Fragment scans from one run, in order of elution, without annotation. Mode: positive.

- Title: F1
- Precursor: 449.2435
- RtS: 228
mz        int
169.085   0.32
172.108   0.30
193.119   0.30
227.125   0.41
245.142   0.54
249.114   0.35
339.185   0.31
393.218   0.39
447.193   0.37
449.246   1.00

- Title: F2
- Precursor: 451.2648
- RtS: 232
mz        int
101.053   0.16
224.087   0.15
225.112   0.19
245.123   0.21
257.056   0.18
261.163   0.17
417.276   0.19
449.212   0.22
449.247   0.27
451.264   1.00

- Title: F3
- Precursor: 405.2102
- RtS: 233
mz        int
173.118   0.25
181.121   0.25
202.114   0.25
231.133   0.27
244.126   0.26
245.067   0.26
245.135   0.55
270.062   0.24
373.221   0.38
387.197   1.00

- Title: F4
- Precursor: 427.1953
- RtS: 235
mz        int
195.042   0.25
233.078   0.28
233.144   0.30
242.065   0.25
267.156   0.24
271.127   0.29
347.128   0.25
409.225   0.25
425.215   1.00
427.194   0.59

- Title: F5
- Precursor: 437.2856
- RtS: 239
mz        int
136.071   0.24
172.077   0.32
173.092   0.27
197.115   0.26
319.153   0.41
426.699   0.32
435.004   0.27
435.225   0.33
435.274   0.31
437.289   1.00

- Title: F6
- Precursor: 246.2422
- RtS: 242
mz        int
94.060    0.12
131.085   0.12
167.131   0.12
169.067   0.13
184.073   0.19
185.156   0.11
193.180   0.12
197.106   0.21
225.075   0.13
246.241   1.00

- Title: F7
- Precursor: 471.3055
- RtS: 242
mz        int
100.047   0.25
109.101   0.25
115.108   0.29
173.154   0.29
205.080   0.27
256.014   0.26
261.108   1.00
262.121   0.28
469.258   0.26
471.310   0.54

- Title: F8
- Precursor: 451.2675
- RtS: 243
mz        int
175.075   0.17
209.077   0.53
227.126   0.22
245.138   0.19
335.180   0.74
336.189   0.19
363.220   0.21
433.282   0.17
449.252   0.35
451.268   1.00

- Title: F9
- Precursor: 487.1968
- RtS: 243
mz        int
145.062   0.20
153.056   0.29
153.125   0.19
167.069   0.19
177.057   0.35
261.117   0.22
267.123   0.23
325.141   1.00
326.146   0.38
485.232   0.48

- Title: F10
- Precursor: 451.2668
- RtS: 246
mz        int
119.090   0.20
227.128   0.20
231.136   0.20
251.128   0.19
277.185   0.18
335.181   0.20
394.222   0.17
449.253   0.41
449.304   0.23
451.261   1.00

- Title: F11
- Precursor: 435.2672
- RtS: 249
mz        int
161.062   0.65
165.083   0.70
171.062   0.63
173.084   0.61
206.129   0.58
296.131   0.72
397.258   0.68
401.218   1.00
433.218   0.75
433.250   0.84

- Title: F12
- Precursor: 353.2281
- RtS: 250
mz        int
83.048    0.10
149.096   0.11
155.111   0.12
187.112   0.10
224.130   0.10
240.111   0.15
320.171   0.14
322.159   0.12
351.169   0.14
353.228   1.00

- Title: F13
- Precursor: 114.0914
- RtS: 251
mz        int
113.102   0.18
114.090   1.00
114.114   0.18

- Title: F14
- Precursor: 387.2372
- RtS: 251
mz        int
97.098    0.32
119.086   0.25
135.050   0.25
146.038   0.25
159.100   0.27
183.089   0.31
215.073   0.27
351.158   0.28
385.179   0.28
387.240   1.00

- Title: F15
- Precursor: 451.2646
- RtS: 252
mz        int
97.066    0.21
167.071   0.19
214.070   0.18
249.150   0.18
265.083   0.18
276.145   0.18
291.204   0.20
333.192   0.19
449.248   0.51
451.267   1.00

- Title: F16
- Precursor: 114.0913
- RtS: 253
mz        int
114.055   0.16
114.091   1.00
114.131   0.11

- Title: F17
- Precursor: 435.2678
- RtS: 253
mz        int
138.094   0.20
168.111   0.18
195.101   0.18
226.087   0.19
235.096   0.19
250.128   0.18
405.235   0.18
433.222   0.43
433.251   0.23
435.268   1.00

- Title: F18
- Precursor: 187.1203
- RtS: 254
mz        int
140.142   0.16
151.082   0.12
152.104   0.19
168.108   0.13
187.121   1.00

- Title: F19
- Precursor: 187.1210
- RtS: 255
mz        int
85.028    0.12
131.971   0.13
147.108   0.13
152.955   0.15
155.066   0.09
159.104   0.09
169.140   0.14
187.123   1.00

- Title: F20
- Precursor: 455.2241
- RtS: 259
mz        int
119.053   0.11
121.100   0.13
143.105   0.12
211.094   0.16
247.141   0.12
268.099   0.12
295.230   0.12
375.181   0.11
453.275   0.13
455.226   1.00

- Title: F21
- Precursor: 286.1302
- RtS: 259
mz        int
160.057   0.37
160.095   0.36
164.073   0.25
167.149   0.31
175.012   0.32
199.130   0.30
223.132   0.28
240.181   0.33
271.187   0.35
286.130   1.00

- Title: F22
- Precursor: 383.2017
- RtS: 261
mz        int
105.078   0.76
157.078   0.78
189.130   0.80
209.046   0.71
235.110   0.78
264.081   0.80
291.223   0.76
306.090   0.80
381.223   1.00
383.196   0.93

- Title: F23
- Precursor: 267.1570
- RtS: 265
mz        int
85.062    0.29
119.079   0.22
135.078   0.29
153.093   0.27
173.136   0.27
179.146   0.28
233.157   0.23
249.058   0.25
249.137   0.24
267.155   1.00

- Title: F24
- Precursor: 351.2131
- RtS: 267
mz        int
98.994    0.13
99.075    0.14
123.115   0.14
167.035   0.18
229.072   0.13
259.129   0.13
273.190   0.14
335.147   0.17
349.160   0.13
351.212   1.00

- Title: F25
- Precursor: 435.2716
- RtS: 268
mz        int
113.104   0.38
166.099   0.37
193.111   0.39
195.128   0.41
207.012   0.47
219.109   0.44
274.072   0.37
415.208   0.37
433.252   0.43
435.272   1.00

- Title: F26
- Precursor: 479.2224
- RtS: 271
mz        int
100.049   0.19
123.074   0.27
139.112   0.18
151.133   0.21
179.104   0.21
183.148   0.25
387.208   0.20
477.248   0.26
477.290   0.36
479.224   1.00

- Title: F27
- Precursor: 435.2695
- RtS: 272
mz        int
115.112   0.10
133.088   0.10
181.124   0.10
189.111   0.10
225.186   0.11
273.237   0.10
284.137   0.10
417.237   0.14
433.256   0.19
435.272   1.00

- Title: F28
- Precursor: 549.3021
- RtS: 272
mz        int
181.044   0.34
189.111   0.55
227.037   0.32
250.147   0.33
383.204   0.36
407.210   0.38
527.995   0.36
547.254   0.35
547.329   0.59
549.307   1.00

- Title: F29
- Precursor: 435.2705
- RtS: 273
mz        int
105.075   0.10
123.072   0.09
123.115   0.09
137.067   0.10
206.095   0.09
245.141   0.10
260.167   0.11
415.244   0.11
427.234   0.16
435.270   1.00

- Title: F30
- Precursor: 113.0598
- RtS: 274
mz        int
97.592    0.03
113.060   1.00

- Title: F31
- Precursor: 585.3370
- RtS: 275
mz        int
123.120   0.25
125.099   0.16
179.147   0.15
205.110   0.17
216.122   0.37
371.217   0.29
371.247   0.17
550.311   0.17
583.243   0.17
585.338   1.00

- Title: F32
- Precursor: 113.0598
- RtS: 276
mz        int
100.033   0.12
113.060   1.00

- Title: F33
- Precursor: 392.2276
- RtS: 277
mz        int
113.060   1.00
114.062   0.14
245.141   0.03
375.202   0.04
392.226   0.22

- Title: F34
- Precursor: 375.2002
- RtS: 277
mz        int
113.060   1.00
114.064   0.13
181.094   0.09
187.120   0.12
268.122   0.14
293.177   0.11
302.152   0.12
315.106   0.09
348.171   0.09
373.183   0.09

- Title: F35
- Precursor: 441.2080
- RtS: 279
mz        int
173.136   0.29
187.079   0.29
207.143   0.28
221.158   0.27
240.120   0.27
249.113   0.26
298.194   0.38
381.227   0.32
439.224   0.62
441.213   1.00

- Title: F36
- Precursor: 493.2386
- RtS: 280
mz        int
140.114   0.12
181.046   0.11
189.117   0.11
191.116   0.11
249.107   0.16
391.206   0.11
437.286   0.11
491.262   0.20
491.298   0.21
493.242   1.00

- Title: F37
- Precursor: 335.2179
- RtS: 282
mz        int
107.082   0.32
149.098   0.27
151.067   0.27
201.098   0.27
209.043   0.27
210.081   0.30
235.094   0.31
243.100   0.32
265.126   0.28
335.216   1.00

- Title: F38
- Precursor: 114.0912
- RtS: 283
mz        int
113.057   0.21
114.092   1.00

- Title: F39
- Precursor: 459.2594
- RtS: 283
mz        int
125.096   0.36
151.122   0.32
227.128   0.43
228.120   0.34
229.150   0.36
253.144   1.00
254.153   0.43
441.242   0.59
443.250   0.36
457.277   0.56

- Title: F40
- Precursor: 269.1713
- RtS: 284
mz        int
135.124   0.10
195.142   0.10
199.158   0.12
211.093   0.10
223.098   0.10
223.132   0.55
247.044   0.10
250.096   0.13
259.104   0.10
269.170   1.00

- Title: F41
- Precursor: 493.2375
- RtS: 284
mz        int
123.078   0.07
133.074   0.09
185.115   0.07
279.164   0.07
289.740   0.07
332.190   0.07
466.208   0.08
491.283   0.09
491.288   0.08
493.241   1.00

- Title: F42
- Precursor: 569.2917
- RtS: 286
mz        int
137.097   0.11
227.137   0.13
238.136   0.12
267.167   0.11
307.192   0.17
319.195   0.13
377.178   0.12
409.212   0.13
567.320   0.25
569.293   1.00

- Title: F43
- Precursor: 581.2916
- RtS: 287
mz        int
209.079   0.31
315.081   0.16
390.698   0.17
393.190   0.34
395.216   0.17
431.169   0.16
561.339   0.26
578.335   0.28
579.351   0.36
581.289   1.00

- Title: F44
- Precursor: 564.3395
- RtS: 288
mz        int
177.049   0.68
217.144   0.83
347.168   1.00
348.189   0.64
369.224   0.72
448.273   0.70
543.346   0.72
545.356   0.64
562.307   0.68
562.386   0.70

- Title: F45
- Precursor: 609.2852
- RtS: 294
mz        int
183.118   0.07
291.196   0.07
351.205   0.07
423.200   0.22
439.128   0.07
451.221   0.07
471.192   0.07
607.309   0.17
607.363   0.09
609.286   1.00

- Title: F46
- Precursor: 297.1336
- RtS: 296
mz        int
111.044   0.14
122.103   0.12
133.064   1.00
134.067   0.24
149.137   0.13
168.110   0.13
279.140   0.13
279.230   0.24
290.167   0.14
297.133   0.34

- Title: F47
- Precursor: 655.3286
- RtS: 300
mz        int
199.090   0.28
227.122   0.35
255.154   0.28
336.184   0.28
366.072   0.28
437.209   0.40
499.251   0.31
597.292   0.39
653.342   0.43
655.326   1.00

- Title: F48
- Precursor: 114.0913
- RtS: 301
mz        int
97.052    0.17
114.092   1.00

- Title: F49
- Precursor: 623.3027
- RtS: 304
mz        int
177.115   0.06
209.079   0.12
227.127   0.12
267.113   0.06
278.164   0.06
435.199   0.14
436.196   0.07
437.215   0.09
494.268   0.07
623.305   1.00

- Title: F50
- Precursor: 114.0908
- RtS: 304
mz        int
113.963   0.14
114.070   0.15
114.091   1.00

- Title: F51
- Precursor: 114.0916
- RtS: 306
mz        int
114.092   1.00
114.159   0.11

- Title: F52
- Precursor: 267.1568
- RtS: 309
mz        int
109.064   0.30
150.090   0.26
194.090   0.22
220.188   0.23
231.160   0.30
251.158   0.23
251.203   0.29
258.131   0.17
263.072   0.23
267.155   1.00

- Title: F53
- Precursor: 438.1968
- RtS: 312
mz        int
83.048    0.20
109.101   0.19
299.310   0.23
307.189   0.21
324.139   0.23
359.276   0.21
369.196   0.20
420.221   0.21
436.281   0.21
438.197   1.00

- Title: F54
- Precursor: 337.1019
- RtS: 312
mz        int
155.106   0.74
175.118   0.40
209.145   0.35
209.245   0.32
235.131   0.30
289.131   0.31
301.180   0.38
321.248   0.31
334.893   0.30
337.105   1.00

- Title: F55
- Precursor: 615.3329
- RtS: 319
mz        int
227.126   0.92
239.126   0.35
359.816   0.30
409.229   0.65
427.231   0.89
579.306   0.51
597.323   0.41
611.339   0.69
612.342   1.00
613.340   0.44

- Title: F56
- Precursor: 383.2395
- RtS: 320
mz        int
95.084    0.26
187.131   0.27
229.039   0.32
283.144   0.27
293.201   0.27
317.160   0.29
351.717   0.37
357.135   0.27
365.123   0.36
383.235   1.00

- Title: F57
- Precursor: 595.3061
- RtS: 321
mz        int
210.133   0.23
219.116   0.23
279.157   0.24
306.191   0.22
312.041   0.22
337.112   0.34
357.114   0.22
572.332   0.28
593.318   0.30
595.302   1.00

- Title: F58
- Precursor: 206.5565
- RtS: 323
mz        int
105.034   1.00
106.035   0.54
160.986   0.60
162.983   0.31
177.028   0.36
178.998   0.56
191.127   0.30
195.048   0.34
197.014   0.34
204.055   0.41

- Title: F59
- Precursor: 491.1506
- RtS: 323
mz        int
105.034   0.14
149.060   0.22
160.991   0.05
197.011   0.06
215.022   0.06
267.055   0.06
334.097   1.00
335.101   0.12
371.077   0.07
475.105   0.13

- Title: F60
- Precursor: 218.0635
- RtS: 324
mz        int
105.034   1.00
106.037   0.33
120.035   0.25
177.097   0.28
179.001   0.46
195.051   0.27
197.012   0.30
202.018   0.26
204.060   0.22
215.020   0.79

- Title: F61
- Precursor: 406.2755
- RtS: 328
mz        int
129.095   0.27
131.090   0.26
151.065   0.40
171.104   0.26
193.089   0.31
201.149   1.00
294.188   0.28
297.188   0.28
331.088   0.30
371.244   0.45

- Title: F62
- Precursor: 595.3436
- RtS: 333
mz        int
211.148   0.21
407.236   0.22
435.238   0.29
467.694   0.21
495.761   0.18
565.261   0.19
592.402   0.18
593.317   0.23
593.345   0.21
595.342   1.00

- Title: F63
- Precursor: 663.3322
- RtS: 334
mz        int
227.131   0.08
311.195   0.12
349.206   0.07
437.216   0.11
455.266   0.06
463.294   0.06
475.233   0.10
643.437   0.07
661.396   0.12
663.333   1.00

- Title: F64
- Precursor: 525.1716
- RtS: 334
mz        int
239.103   0.28
267.161   0.31
279.105   0.26
295.166   0.22
301.135   0.28
322.939   0.23
472.167   0.24
523.280   0.33
523.325   0.26
525.173   1.00

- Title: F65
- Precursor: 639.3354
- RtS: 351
mz        int
149.140   0.17
175.157   0.19
185.102   0.17
265.163   0.20
275.206   0.28
289.178   0.17
337.110   0.24
468.750   0.18
637.353   0.26
639.341   1.00

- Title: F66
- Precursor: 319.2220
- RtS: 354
mz        int
99.115    0.20
230.126   0.16
245.086   0.16
255.107   0.19
285.189   0.19
301.215   0.32
302.222   0.19
303.188   0.15
303.275   0.24
319.225   1.00

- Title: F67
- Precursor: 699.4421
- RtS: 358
mz        int
143.109   0.10
365.135   0.12
417.326   0.10
535.323   0.11
601.939   0.09
620.823   0.12
696.416   0.10
697.414   0.15
697.428   0.17
699.443   1.00

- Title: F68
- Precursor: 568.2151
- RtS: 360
mz        int
105.032   0.19
149.059   1.00
193.084   0.74
267.155   0.17
341.100   0.33
365.147   0.25
456.091   0.18
565.294   0.35
566.299   0.28
566.365   0.20

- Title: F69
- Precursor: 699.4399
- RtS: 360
mz        int
208.075   0.09
245.064   0.08
295.248   0.09
323.236   0.09
511.346   0.11
594.347   0.09
697.335   0.11
697.387   0.11
697.431   0.10
699.445   1.00

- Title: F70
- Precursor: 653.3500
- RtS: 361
mz        int
93.076    0.27
127.074   0.23
225.149   0.26
428.276   0.40
445.304   0.25
633.403   0.35
650.421   0.24
651.261   0.25
651.396   0.45
653.354   1.00

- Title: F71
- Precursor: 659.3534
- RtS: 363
mz        int
137.136   0.11
205.083   0.11
246.137   0.11
303.121   0.11
317.204   0.15
365.135   1.00
366.136   0.62
366.308   0.12
441.435   0.11
597.793   0.12

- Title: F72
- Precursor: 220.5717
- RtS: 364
mz        int
90.983    0.30
105.033   0.51
106.037   0.25
148.979   0.30
161.096   0.92
163.067   0.27
179.004   0.38
209.066   0.52
215.021   1.00
218.071   0.34

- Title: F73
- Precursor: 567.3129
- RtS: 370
mz        int
223.144   0.25
280.153   0.25
365.131   0.37
380.220   0.27
564.345   0.28
564.993   0.28
565.337   0.46
565.370   0.60
565.431   0.27
567.315   1.00

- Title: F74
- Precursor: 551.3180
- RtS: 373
mz        int
89.058    0.45
188.104   0.33
217.119   0.50
328.202   0.31
415.249   0.33
474.275   0.30
514.260   0.28
535.345   0.50
536.339   0.28
551.317   1.00

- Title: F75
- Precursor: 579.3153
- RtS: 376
mz        int
125.099   0.21
275.172   0.13
301.143   0.18
337.837   0.15
381.188   0.14
391.210   0.22
435.191   0.27
577.329   0.15
577.368   0.19
579.314   1.00

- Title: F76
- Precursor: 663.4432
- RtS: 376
mz        int
133.086   0.67
163.112   0.26
189.166   0.23
223.135   0.46
225.120   0.24
284.144   0.25
475.336   0.39
645.454   0.31
661.394   1.00
661.901   0.87

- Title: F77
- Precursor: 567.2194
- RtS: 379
mz        int
192.111   0.18
282.207   0.19
294.208   0.15
347.104   0.36
429.315   0.17
472.188   0.21
491.341   0.20
522.345   0.15
565.275   0.16
567.222   1.00

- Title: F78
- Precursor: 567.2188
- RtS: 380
mz        int
189.037   0.16
214.128   0.18
312.260   0.16
347.108   0.40
445.183   0.19
447.014   0.17
486.801   0.19
565.322   0.22
565.363   0.27
567.217   1.00

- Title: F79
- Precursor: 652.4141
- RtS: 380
mz        int
159.122   0.20
184.074   1.00
377.248   0.27
399.236   0.21
617.261   0.21
619.383   0.24
649.353   0.26
650.343   0.22
650.428   0.39
652.418   0.68

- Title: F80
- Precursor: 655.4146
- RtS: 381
mz        int
135.127   0.31
184.072   1.00
185.129   0.31
196.145   0.31
467.329   0.33
638.423   0.34
639.412   0.37
652.409   0.55
653.423   0.63
655.421   0.62

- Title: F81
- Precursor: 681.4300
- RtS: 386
mz        int
151.035   0.30
185.129   0.28
189.114   0.24
477.792   0.24
491.322   0.32
598.321   0.23
678.428   0.33
679.418   0.41
679.489   0.42
681.432   1.00

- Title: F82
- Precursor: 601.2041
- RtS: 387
mz        int
141.089   0.11
183.116   0.11
233.077   0.14
243.095   0.11
249.206   0.11
381.098   0.21
472.236   0.11
549.138   0.11
569.407   0.11
601.205   1.00

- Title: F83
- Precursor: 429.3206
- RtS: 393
mz        int
97.066    0.09
159.117   0.10
227.061   0.10
250.119   0.12
261.218   0.09
262.120   0.10
324.331   0.10
410.350   0.09
420.787   0.11
429.319   1.00

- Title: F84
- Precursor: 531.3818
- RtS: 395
mz        int
127.146   0.08
227.124   0.09
279.211   0.10
294.202   0.08
327.201   0.09
343.302   0.08
498.368   0.10
513.332   0.10
529.352   0.12
531.390   1.00

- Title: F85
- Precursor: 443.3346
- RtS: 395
mz        int
114.059   0.22
134.092   0.22
155.101   0.18
183.132   0.23
197.081   0.22
218.148   0.18
232.121   0.24
246.141   0.23
253.995   0.18
443.337   1.00

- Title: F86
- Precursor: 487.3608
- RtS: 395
mz        int
171.140   0.15
195.140   0.16
247.129   0.15
249.156   0.15
251.203   0.17
380.260   0.15
407.230   0.22
443.669   0.15
485.339   0.30
487.361   1.00

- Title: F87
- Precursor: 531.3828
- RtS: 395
mz        int
116.071   0.10
149.137   0.10
189.125   0.10
221.134   0.10
231.124   0.10
312.675   0.11
415.282   0.10
493.366   0.15
529.361   0.21
531.387   1.00

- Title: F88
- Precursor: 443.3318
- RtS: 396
mz        int
127.112   0.11
137.099   0.10
172.121   0.10
177.137   0.11
179.101   0.11
244.176   0.09
312.239   0.10
425.338   0.09
441.327   0.10
443.335   1.00

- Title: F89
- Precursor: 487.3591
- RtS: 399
mz        int
163.108   0.07
166.095   0.09
171.067   0.09
209.130   0.08
254.147   0.07
281.188   0.08
311.198   0.07
456.227   0.07
472.313   0.08
487.358   1.00

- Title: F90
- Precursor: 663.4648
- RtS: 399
mz        int
123.118   0.07
151.077   0.05
165.057   0.05
169.052   0.05
345.171   0.06
419.326   0.08
479.277   0.06
536.301   0.06
551.029   0.05
663.464   1.00

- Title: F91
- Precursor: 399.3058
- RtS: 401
mz        int
116.045   0.06
125.103   0.08
181.075   0.06
277.094   0.06
305.059   0.06
307.177   0.08
312.245   0.08
383.313   0.08
393.221   0.09
399.306   1.00

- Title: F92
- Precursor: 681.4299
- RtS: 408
mz        int
270.185   0.11
493.331   0.17
661.452   0.15
663.420   0.12
677.346   0.14
678.364   0.23
679.396   0.23
679.445   0.18
679.518   0.15
681.436   1.00

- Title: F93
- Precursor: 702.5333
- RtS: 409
mz        int
89.061    0.31
126.155   0.30
245.155   0.31
283.145   0.26
289.189   0.30
397.225   0.28
503.307   0.46
614.336   0.27
685.514   0.30
702.533   1.00

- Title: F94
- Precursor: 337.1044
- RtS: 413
mz        int
96.087    0.32
107.082   0.24
125.023   0.26
151.150   0.24
185.009   0.31
185.074   0.29
195.190   0.29
201.164   0.25
335.294   0.25
337.106   1.00

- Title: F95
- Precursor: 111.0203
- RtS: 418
mz        int
88.001    0.23
90.507    0.29
90.528    0.33
99.513    0.38
100.509   1.00
102.502   0.29
105.522   0.24
108.518   0.98
109.513   0.61

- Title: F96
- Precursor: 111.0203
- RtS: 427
mz        int
99.014    1.00
102.956   0.71

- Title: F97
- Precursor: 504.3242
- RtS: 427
mz        int
85.100    0.18
89.060    0.27
133.087   0.14
134.087   0.12
177.110   0.18
493.343   0.17
493.833   0.17
501.373   0.19
502.376   0.22
504.329   1.00

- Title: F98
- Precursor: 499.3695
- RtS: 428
mz        int
191.061   0.54
232.127   0.53
254.147   0.47
286.283   0.50
310.703   0.56
395.227   1.00
462.326   0.51
478.371   0.49
480.315   0.51
497.420   0.49

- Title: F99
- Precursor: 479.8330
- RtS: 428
mz        int
133.088   1.00
133.102   0.54
139.095   0.55
175.144   0.48
188.101   0.46
257.184   0.45
263.272   0.52
298.167   0.49
419.232   0.46
471.845   0.69

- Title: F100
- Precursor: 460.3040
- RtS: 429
mz        int
89.061    0.54
133.088   0.53
177.098   0.32
276.154   0.32
286.171   0.40
329.297   0.52
367.220   0.41
435.231   0.41
458.356   0.32
460.300   1.00

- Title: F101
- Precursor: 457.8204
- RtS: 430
mz        int
193.081   0.72
217.105   0.79
221.146   0.68
293.208   0.66
298.174   0.68
330.237   0.81
342.693   1.00
414.293   0.70
449.303   0.68
449.814   0.68

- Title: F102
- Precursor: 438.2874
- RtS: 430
mz        int
89.047    0.36
89.060    0.62
95.051    0.34
111.118   0.37
166.095   0.46
232.124   0.37
267.229   0.48
329.207   0.40
375.293   0.34
438.292   1.00

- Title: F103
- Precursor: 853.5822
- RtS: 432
mz        int
89.060    0.15
275.163   0.17
298.260   0.16
422.218   0.14
482.732   0.14
571.300   0.14
649.196   0.14
850.620   0.15
851.525   0.21
853.581   1.00

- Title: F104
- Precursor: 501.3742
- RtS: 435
mz        int
93.070    0.11
139.107   0.09
184.052   0.08
310.190   0.11
334.193   0.09
419.256   0.09
451.276   0.09
464.348   0.12
499.367   0.09
501.377   1.00

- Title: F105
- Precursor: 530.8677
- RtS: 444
mz        int
86.104    0.77
133.085   1.00
144.078   0.93
343.302   0.77
413.307   0.75
419.227   0.80
437.252   0.93
520.393   0.75
523.359   0.77
525.283   0.77

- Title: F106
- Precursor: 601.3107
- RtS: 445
mz        int
177.030   0.05
179.067   0.05
259.039   0.10
315.098   0.28
443.179   0.06
471.176   0.05
499.242   0.12
500.244   0.06
527.235   0.09
601.310   1.00

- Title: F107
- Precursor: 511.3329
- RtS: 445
mz        int
133.093   0.28
134.089   0.25
188.107   0.41
300.261   0.25
373.705   0.27
413.283   0.26
481.247   0.25
500.850   0.25
502.853   0.31
511.339   1.00

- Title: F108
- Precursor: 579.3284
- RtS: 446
mz        int
89.064    0.19
180.990   0.34
199.000   0.31
216.990   0.21
235.000   0.36
262.996   1.00
450.202   0.25
523.255   0.20
577.387   0.21
579.325   0.30

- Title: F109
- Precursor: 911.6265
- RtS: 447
mz        int
191.110   0.05
262.120   0.05
278.177   0.05
285.805   0.05
497.301   0.05
670.357   0.05
875.079   0.06
906.683   0.05
907.662   0.06
911.630   1.00

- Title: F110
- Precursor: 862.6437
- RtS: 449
mz        int
89.060    0.14
115.078   0.13
117.088   0.20
133.083   0.18
177.111   0.20
320.239   0.17
355.199   0.14
429.219   0.13
845.614   0.14
862.648   1.00

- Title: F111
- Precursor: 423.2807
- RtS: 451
mz        int
88.979    0.49
89.077    0.56
95.084    0.53
173.136   0.51
217.157   0.49
273.157   0.71
349.081   0.51
407.365   0.62
420.774   0.58
423.276   1.00

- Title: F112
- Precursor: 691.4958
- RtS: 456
mz        int
147.085   0.06
326.182   0.05
379.123   0.05
438.420   0.05
530.382   0.06
688.573   0.05
689.416   0.06
689.453   0.07
689.544   0.08
691.494   1.00

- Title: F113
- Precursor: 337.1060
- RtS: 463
mz        int
159.117   0.36
173.155   0.18
286.189   0.23
332.027   0.16
335.218   0.21
337.103   1.00

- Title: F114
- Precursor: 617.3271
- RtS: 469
mz        int
111.118   0.20
161.133   0.17
192.106   0.18
224.127   0.17
308.796   0.17
337.105   0.22
427.348   0.20
527.350   0.18
615.459   0.19
617.331   1.00

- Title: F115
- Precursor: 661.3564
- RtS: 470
mz        int
95.088    0.13
117.082   0.11
243.118   0.11
345.174   0.11
347.220   0.12
439.332   0.11
482.218   0.12
541.407   0.15
613.381   0.11
661.353   1.00

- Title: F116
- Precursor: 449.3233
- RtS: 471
mz        int
95.080    0.18
115.054   0.17
155.115   0.23
284.818   0.17
291.192   0.17
364.986   0.22
399.812   0.21
447.295   0.24
447.396   0.17
449.325   1.00

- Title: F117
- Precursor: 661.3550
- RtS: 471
mz        int
133.092   0.07
177.120   0.10
243.137   0.07
309.226   0.08
525.360   0.07
541.397   0.11
542.400   0.10
595.982   0.07
659.440   0.07
661.355   1.00

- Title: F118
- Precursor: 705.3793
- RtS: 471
mz        int
113.095   0.10
239.089   0.09
265.240   0.09
299.040   0.11
393.268   0.11
601.429   0.10
605.451   0.13
625.422   0.12
703.459   0.11
705.380   1.00

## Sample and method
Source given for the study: Homo sapiens
Instrument: maXis
Method: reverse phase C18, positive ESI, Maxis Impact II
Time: Week 9
Material: shirt swab
Project: Lululemon clothes study
